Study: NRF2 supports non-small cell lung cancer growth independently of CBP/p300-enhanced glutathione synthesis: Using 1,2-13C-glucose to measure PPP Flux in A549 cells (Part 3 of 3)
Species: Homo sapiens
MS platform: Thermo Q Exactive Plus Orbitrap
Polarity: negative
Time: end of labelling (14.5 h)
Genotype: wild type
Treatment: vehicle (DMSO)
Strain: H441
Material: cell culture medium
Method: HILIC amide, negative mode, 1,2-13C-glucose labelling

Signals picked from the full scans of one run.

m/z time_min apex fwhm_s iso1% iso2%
125.899 6.29 2.0e5 1 - -
125.899 6.30 2.1e5 1 - -
169.876 6.30 1.1e5 6 - -
116.969 6.30 9.8e4 3 - -
155.063 6.30 8.9e4 2 - -
136.990 6.31 5.5e5 41 - -
99.924 6.31 1.6e5 25 - -
76.969 6.31 1.3e5 6 - -
116.933 6.31 4.9e5 10 - -
142.016 6.31 1.8e5 16 - -
511.090 6.32 8.6e4 4 98 -
172.883 6.32 7.7e4 6 - -
125.899 6.33 2.1e5 4 - -
217.011 6.33 1.6e5 13 - -
282.795 6.33 1.1e5 8 - -
181.013 6.33 7.9e4 12 - -
173.031 6.34 8.0e4 6 - -
116.968 6.35 1.2e5 4 - -
155.063 6.35 1.0e5 4 - -
76.969 6.36 1.2e5 2 - -
155.007 6.37 1.2e5 21 - -
116.924 6.37 8.2e4 6 - -
120.021 6.39 1.1e5 10 - -
125.899 6.39 1.9e5 2 - -
137.026 6.40 1.0e5 6 - -
155.063 6.41 1.2e5 4 - -
116.923 6.41 1.1e5 14 - -
116.968 6.41 1.1e5 4 - -
125.899 6.41 1.9e5 3 - -
173.031 6.41 7.8e4 4 - -
76.969 6.42 1.2e5 6 - -
116.933 6.44 4.0e5 2 - -
116.924 6.44 9.2e4 4 - -
99.924 6.44 1.6e5 8 - -
164.010 6.46 4.6e5 36 - -
511.090 6.46 8.3e4 6 - -
120.020 6.46 1.3e5 3 - -
324.914 6.47 8.0e4 45 - -
125.899 6.48 2.4e5 3 - -
76.968 6.49 1.2e5 1 - -
125.899 6.49 1.8e5 1 - -
217.011 6.49 1.3e5 4 - -
155.946 6.50 1.7e5 36 - -
116.923 6.50 1.0e5 4 - -
137.026 6.50 8.9e4 7 - -
169.876 6.50 1.2e5 17 - -
116.933 6.51 3.8e5 4 - -
60.019 6.51 2.5e5 1 - -
266.078 6.51 7.7e4 5 - -
134.046 6.52 6.4e5 19 - -
60.031 6.53 1.5e5 4 - -
116.968 6.53 1.3e5 4 - -
155.063 6.53 1.1e5 4 - -
136.891 6.53 8.0e4 2 - -
173.030 6.53 7.8e4 4 - -
172.965 6.53 9.1e4 17 - -
125.899 6.53 2.3e5 3 - -
384.389 6.53 1.5e5 2 60 -
116.933 6.55 3.7e5 2 - -
76.969 6.55 1.4e5 3 - -
116.886 6.55 1.2e5 3 - -
116.923 6.55 1.2e5 6 - -
172.949 6.55 8.8e4 1 - -
172.884 6.55 8.4e4 3 - -
125.899 6.56 1.8e5 2 - -
328.959 6.57 7.8e4 13 - -
116.933 6.57 4.3e5 2 - -
217.011 6.57 1.5e5 2 - -
511.090 6.57 9.5e4 4 - -
388.812 6.57 7.9e4 2 - -
96.008 6.57 7.9e4 12 - -
62.003 6.58 2.3e5 3 - -
155.007 6.58 1.2e5 6 - -
173.030 6.58 8.1e4 3 - -
116.968 6.58 1.2e5 3 - -
155.063 6.58 1.1e5 3 - -
137.026 6.58 8.9e4 3 - -
125.899 6.60 1.8e5 4 - -
282.795 6.60 1.1e5 6 - -
116.923 6.60 1.0e5 8 - -
172.883 6.61 7.7e4 3 - -
136.990 6.62 4.9e5 3 - -
511.424 6.63 8.5e4 11 71 -
125.899 6.63 1.6e5 3 - -
120.021 6.63 1.5e5 8 - -
116.968 6.63 1.2e5 2 - -
116.933 6.64 3.8e5 5 - -
99.924 6.64 1.5e5 5 - -
155.007 6.64 1.3e5 10 - -
252.924 6.64 1.0e5 23 - -
172.885 6.65 7.8e4 3 - -
60.001 6.65 1.2e5 2 - -
116.887 6.65 9.6e4 2 - -
154.940 6.65 9.5e4 2 - -
125.899 6.67 1.6e5 3 - -
154.994 6.67 1.6e5 60 - -
217.011 6.67 1.4e5 7 - -
60.031 6.67 1.4e5 3 - -
155.062 6.67 1.2e5 3 - -
116.923 6.67 1.1e5 4 - -
383.568 6.67 1.0e5 6 - -
170.045 6.67 8.3e4 5 - -
173.031 6.67 8.2e4 5 - -
99.924 6.68 1.5e5 11 - -
288.040 6.68 9.5e4 1 - -
61.971 6.70 2.2e5 3 - -
172.883 6.70 7.9e4 5 - -
116.923 6.71 1.1e5 6 - -
217.011 6.71 1.6e5 2 - -
211.170 6.71 8.0e4 9 - -
164.512 6.72 1.1e5 5 - -
116.968 6.72 1.1e5 2 - -
155.063 6.72 1.1e5 2 - -
125.899 6.73 1.9e5 3 - -
76.969 6.73 1.4e5 9 - -
62.984 6.73 1.0e5 14 - -
189.076 6.74 7.9e4 63 - -
154.940 6.74 1.0e5 3 - -
116.933 6.75 3.6e5 5 - -
125.899 6.75 1.6e5 2 - -
136.990 6.75 5.6e5 5 - -
173.031 6.76 8.0e4 6 - -
155.007 6.76 1.1e5 6 - -
155.063 6.76 1.1e5 4 - -
96.968 6.77 1.1e6 1 - -
116.968 6.77 1.2e5 4 - -
125.899 6.77 1.9e5 3 - -
116.933 6.79 3.5e5 4 - -
61.971 6.80 2.2e5 3 - -
60.019 6.80 2.2e5 5 - -
154.938 6.80 1.1e5 3 - -
116.923 6.81 1.1e5 8 - -
172.949 6.81 8.4e4 5 - -
125.899 6.82 1.7e5 2 - -
217.011 6.82 1.6e5 7 - -
137.026 6.82 1.1e5 8 - -
172.884 6.83 8.5e4 5 - -
109.039 6.83 7.7e4 7 - -
116.923 6.84 1.2e5 5 - -
154.940 6.84 8.8e4 2 - -
169.876 6.84 8.7e4 14 - -
155.063 6.84 1.1e5 7 - -
125.899 6.85 1.6e5 3 - -
61.019 6.86 1.6e5 3 - -
173.030 6.86 8.4e4 7 - -
76.969 6.86 1.6e5 3 - -
116.933 6.87 3.7e5 3 - -
155.007 6.87 1.2e5 3 - -
383.317 6.87 1.6e5 1 - -
99.924 6.87 1.4e5 4 - -
137.026 6.87 8.9e4 7 - -
175.953 6.87 8.8e4 10 - -
116.923 6.88 1.1e5 4 - -
282.795 6.88 7.8e4 8 - -
125.899 6.88 1.8e5 2 - -
76.968 6.88 1.3e5 2 - -
116.968 6.89 1.2e5 5 - -
155.007 6.89 1.2e5 5 - -
99.924 6.91 1.6e5 2 - -
125.899 6.91 1.5e5 2 - -
116.886 6.91 1.2e5 3 - -
172.883 6.92 8.6e4 6 - -
217.011 6.92 1.4e5 5 - -
116.923 6.92 1.1e5 5 - -
134.046 6.93 8.0e5 19 - -
116.933 6.93 3.7e5 2 - -
125.899 6.93 1.8e5 2 - -
383.066 6.95 1.4e5 3 - -
155.063 6.95 1.2e5 4 - -
116.968 6.95 1.2e5 4 - -
173.030 6.95 1.0e5 4 - -
99.924 6.96 1.6e5 7 - -
155.007 6.96 1.2e5 7 - -
76.968 6.97 1.5e5 2 - -
125.899 6.98 1.9e5 3 - -
172.883 6.99 9.7e4 5 - -
155.008 6.99 1.2e5 1 - -
377.731 6.99 9.2e4 4 - -
116.933 7.00 3.9e5 7 - -
125.899 7.00 1.7e5 2 - -
116.923 7.00 1.2e5 6 - -
172.949 7.00 9.2e4 3 - -
288.040 7.00 8.4e4 2 - -
137.939 7.02 8.0e5 70 - -
116.886 7.02 1.2e5 6 - -
76.969 7.02 1.3e5 3 - -
136.990 7.03 5.7e5 24 - -
137.026 7.03 1.0e5 7 - -
125.899 7.03 1.4e5 6 - -
172.965 7.03 1.1e5 19 - -
116.968 7.05 1.3e5 4 - -
282.544 7.05 1.0e5 4 - -
76.968 7.05 1.5e5 1 - -
155.063 7.05 1.1e5 4 - -
116.923 7.05 1.0e5 8 - -
173.030 7.05 8.6e4 4 - -
96.968 7.07 9.5e5 1 - -
76.969 7.07 1.5e5 3 - -
116.933 7.07 3.2e5 1 - -
172.965 7.07 9.5e4 8 - -
116.886 7.09 1.3e5 5 - -
137.026 7.09 1.1e5 6 - -
116.933 7.10 3.3e5 1 - -
109.941 7.10 8.4e4 1 - -
99.924 7.10 1.8e5 9 - -
154.994 7.12 1.7e5 43 - -
118.926 7.12 5.3e5 80 - -
116.933 7.12 3.7e5 1 - -
116.923 7.12 1.3e5 10 - -
154.938 7.12 1.2e5 6 - -
154.996 7.12 9.6e4 2 - -
120.021 7.12 8.7e4 3 - -
125.899 7.14 1.6e5 6 - -
91.029 7.15 1.2e5 2 - -
116.933 7.15 4.0e5 5 - -
172.949 7.15 9.3e4 10 - -
62.003 7.16 2.1e5 6 - -
125.899 7.16 1.7e5 2 - -
76.969 7.16 1.3e5 2 - -
116.968 7.16 1.3e5 6 - -
175.060 7.17 7.9e4 4 - -
60.019 7.17 1.9e5 1 - -
60.019 7.19 2.0e5 1 - -
155.007 7.20 1.3e5 17 - -
155.063 7.20 1.1e5 6 - -
173.030 7.20 8.7e4 6 - -
125.899 7.20 1.6e5 2 - -
138.987 7.20 7.8e4 7 - -
172.965 7.21 8.6e4 3 - -
125.899 7.22 2.0e5 3 - -
99.924 7.22 1.5e5 2 - -
76.969 7.23 1.4e5 1 - -
116.933 7.23 3.8e5 1 - -
377.731 7.24 7.9e4 3 - -
139.937 7.24 1.4e5 42 - -
158.988 7.25 8.2e4 7 - -
172.950 7.25 9.6e4 3 - -
172.964 7.26 9.0e4 2 - -
116.968 7.26 1.3e5 6 - -
155.063 7.26 1.2e5 6 - -
116.923 7.26 1.2e5 7 - -
76.969 7.27 1.4e5 3 - -
169.876 7.27 9.2e4 21 - -
217.011 7.27 1.7e5 40 - -
173.030 7.27 8.7e4 6 - -
125.899 7.27 1.9e5 5 - -
155.007 7.27 1.4e5 5 - -
136.990 7.29 5.9e5 10 - -
282.795 7.29 9.3e4 5 - -
76.969 7.30 1.4e5 2 - -
116.923 7.30 1.2e5 2 - -
383.066 7.31 8.9e4 3 - -
125.899 7.31 2.3e5 3 - -
116.923 7.31 1.2e5 4 - -
60.019 7.32 2.0e5 2 - -
154.938 7.32 1.3e5 6 - -
116.886 7.32 1.3e5 6 - -
60.001 7.33 1.4e5 5 - -
172.883 7.33 9.8e4 6 - -
137.939 7.34 8.1e5 30 - -
116.933 7.34 4.0e5 7 - -
134.046 7.35 9.9e5 4 - -
325.311 7.35 8.1e4 16 - -
136.990 7.35 6.1e5 11 - -
282.545 7.35 9.7e4 5 - -
99.924 7.36 1.8e5 14 - -
155.063 7.36 1.3e5 4 - -
125.899 7.36 1.9e5 2 - -
116.968 7.36 1.4e5 4 - -
173.031 7.36 9.7e4 3 - -
155.007 7.37 1.3e5 12 - -
114.935 7.37 8.7e5 5 - -
125.899 7.38 2.1e5 3 - -
116.923 7.38 1.2e5 6 - -
137.026 7.38 1.1e5 18 - -
172.950 7.38 8.2e4 4 - -
134.046 7.40 9.7e5 3 - -
116.933 7.41 3.6e5 2 - -
76.969 7.41 1.4e5 6 - -
125.899 7.42 2.0e5 4 - -
383.066 7.42 7.7e4 5 - -
172.949 7.43 9.5e4 3 - -
116.886 7.43 1.3e5 6 - -
172.883 7.43 9.0e4 7 - -
76.969 7.43 1.5e5 3 - -
116.933 7.44 4.2e5 2 - -
377.730 7.44 8.9e4 2 - -
116.933 7.46 3.9e5 3 - -
118.926 7.47 5.5e5 39 - -
116.923 7.47 1.4e5 7 - -
116.968 7.47 1.3e5 4 - -
155.063 7.47 1.2e5 4 - -
173.031 7.48 9.2e4 4 - -
125.899 7.49 1.9e5 3 - -
137.026 7.49 9.5e4 2 - -
383.317 7.49 8.0e4 7 - -
116.933 7.50 4.4e5 2 - -
154.938 7.50 1.3e5 5 - -
116.923 7.50 1.3e5 6 - -
172.884 7.50 9.2e4 6 - -
116.886 7.51 1.4e5 6 - -
335.938 7.51 8.0e4 5 - -
125.899 7.52 1.8e5 3 - -
76.969 7.52 1.4e5 5 - -
155.007 7.52 1.6e5 5 - -
136.990 7.53 5.9e5 11 - -
172.965 7.53 1.1e5 25 - -
69.008 7.53 9.2e4 1 - -
377.396 7.53 1.2e5 6 - -
137.026 7.55 1.1e5 6 - -
99.924 7.55 1.8e5 4 - -
76.969 7.57 1.4e5 1 - -
116.933 7.58 4.3e5 3 - -
125.899 7.58 1.9e5 6 - -
155.063 7.58 1.3e5 4 - -
173.031 7.58 9.5e4 4 - -
116.968 7.58 1.3e5 4 - -
76.968 7.59 1.3e5 1 - -
155.007 7.59 1.3e5 4 - -
116.886 7.61 1.3e5 3 - -
172.884 7.61 8.8e4 4 - -
116.933 7.62 4.3e5 2 - -
116.924 7.62 9.6e4 4 - -
68.013 7.63 1.5e5 2 - -
61.019 7.63 1.5e5 3 - -
62.003 7.64 2.4e5 4 - -
60.031 7.64 1.5e5 4 - -
116.968 7.64 1.4e5 4 - -
60.014 7.64 8.9e4 3 - -
337.897 7.64 8.7e4 2 - -
116.933 7.65 4.6e5 2 - -
155.007 7.65 1.3e5 4 - -
116.923 7.65 1.3e5 11 - -
155.063 7.65 1.3e5 4 - -
173.030 7.65 8.7e4 4 - -
123.901 7.65 5.7e5 22 - -
125.899 7.65 2.1e5 6 - -
99.924 7.66 1.9e5 7 - -
169.876 7.66 9.5e4 3 - -
116.933 7.67 3.9e5 1 - -
155.007 7.67 1.4e5 8 - -
137.026 7.67 9.2e4 3 - -
61.971 7.68 2.3e5 3 - -
154.938 7.68 1.3e5 4 - -
172.884 7.68 9.5e4 5 - -
76.968 7.70 1.4e5 1 - -
172.949 7.70 9.6e4 3 - -
62.003 7.71 2.4e5 4 - -
125.899 7.71 2.0e5 3 - -
116.933 7.71 4.1e5 4 - -
155.063 7.71 1.3e5 4 - -
173.031 7.71 9.2e4 4 - -
305.023 7.71 7.8e4 7 - -
136.990 7.72 6.0e5 1 - -
154.994 7.72 1.6e5 9 - -
60.031 7.72 1.4e5 4 - -
116.968 7.72 1.4e5 4 - -
60.019 7.72 1.7e5 1 - -
136.990 7.73 5.8e5 8 - -
99.924 7.73 1.6e5 3 - -
125.899 7.74 2.2e5 3 - -
116.886 7.75 1.4e5 6 - -
137.026 7.75 9.9e4 3 - -
172.884 7.75 8.9e4 7 - -
116.933 7.75 4.9e5 3 - -
154.938 7.75 1.3e5 5 - -
134.046 7.76 1.1e6 3 - -
243.033 7.76 1.2e5 3 - -
169.876 7.76 9.6e4 6 - -
155.064 7.76 1.2e5 2 - -
116.923 7.77 1.3e5 8 - -
134.046 7.77 1.1e6 3 - -
121.029 7.78 3.3e5 2 - -
155.009 7.80 1.3e5 2 - -
125.899 7.81 2.1e5 1 - -
134.046 7.82 1.1e6 2 - -
116.933 7.82 4.5e5 3 - -
173.030 7.82 9.1e4 6 - -
282.795 7.82 8.5e4 3 - -
116.968 7.83 1.4e5 6 - -
155.063 7.83 1.3e5 6 - -
116.923 7.84 1.3e5 4 - -
134.046 7.84 9.1e5 2 - -
125.899 7.84 2.0e5 4 - -
169.876 7.84 1.0e5 9 - -
125.899 7.85 2.3e5 4 - -
116.923 7.85 1.3e5 6 - -
76.968 7.88 1.4e5 2 - -
137.026 7.88 1.3e5 6 - -
172.883 7.89 8.7e4 6 - -
61.971 7.89 2.3e5 5 - -
116.886 7.90 1.4e5 5 - -
116.933 7.90 4.5e5 3 - -
76.968 7.90 1.5e5 1 - -
137.026 7.90 1.2e5 2 - -
377.731 7.92 8.3e4 3 - -
116.924 7.92 9.7e4 3 - -
60.031 7.93 1.5e5 4 - -
116.968 7.93 1.4e5 4 - -
155.063 7.93 1.4e5 4 - -
173.030 7.93 9.3e4 4 - -
99.924 7.94 1.8e5 9 - -
377.062 7.94 1.8e5 1 - -
116.923 7.94 1.3e5 9 - -
116.933 7.95 4.5e5 3 - -
365.556 7.95 8.1e4 3 - -
116.886 7.96 1.4e5 3 - -
154.938 7.96 1.3e5 3 - -
114.935 7.97 9.7e5 34 - -
169.876 7.97 9.8e4 3 - -
116.933 7.97 4.1e5 1 - -
62.003 7.99 2.3e5 2 - -
60.031 7.99 1.5e5 2 - -
116.968 7.99 1.3e5 2 - -
